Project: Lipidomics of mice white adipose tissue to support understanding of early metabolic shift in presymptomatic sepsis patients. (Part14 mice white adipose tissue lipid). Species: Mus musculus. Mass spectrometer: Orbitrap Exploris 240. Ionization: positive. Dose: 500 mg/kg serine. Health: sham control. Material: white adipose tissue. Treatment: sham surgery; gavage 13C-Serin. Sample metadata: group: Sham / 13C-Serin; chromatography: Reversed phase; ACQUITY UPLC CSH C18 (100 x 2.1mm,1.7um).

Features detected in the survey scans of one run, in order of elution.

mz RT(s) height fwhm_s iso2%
1469.429 881 1.0e6 4 -
1458.417 881 4.8e5 5 -
1332.452 881 4.6e5 4 -
1456.418 881 4.5e5 3 -
1076.305 881 3.8e5 10 -
1416.277 882 3.6e6 23 -
1343.275 882 3.9e5 10 -
1418.277 882 5.5e6 31 -
1420.275 882 2.8e6 36 34
1474.338 882 2.3e6 18 -
1415.376 882 1.3e6 15 -
1412.375 882 1.3e6 15 -
996.309 884 1.5e6 4 84
1201.411 884 1.2e6 4 75
1200.411 884 1.0e6 3 -
1417.373 884 4.4e5 10 -
1187.386 884 3.8e5 3 -
1172.376 884 6.5e5 3 73
967.264 885 2.7e6 3 53
966.263 885 2.7e6 3 -
1064.427 885 8.1e5 3 83
1423.273 885 5.4e5 33 -
1417.277 886 4.6e6 33 -
1419.276 886 4.2e6 36 -
663.533 886 3.8e6 4 15
1272.129 886 3.4e6 3 36
607.566 886 2.1e6 3 -
1473.339 886 2.0e6 29 -
1476.340 886 1.4e6 8 -
847.293 886 1.1e6 4 47
846.293 886 1.1e6 3 -
684.650 886 1.0e6 3 -
670.634 886 6.5e5 3 -
625.577 886 5.4e5 3 -
715.545 886 4.8e5 4 -
1024.309 886 4.4e5 5 -
708.513 886 3.8e5 12 -
732.540 886 3.7e5 4 -
1472.338 886 1.3e6 11 -
1308.383 886 1.0e6 3 -
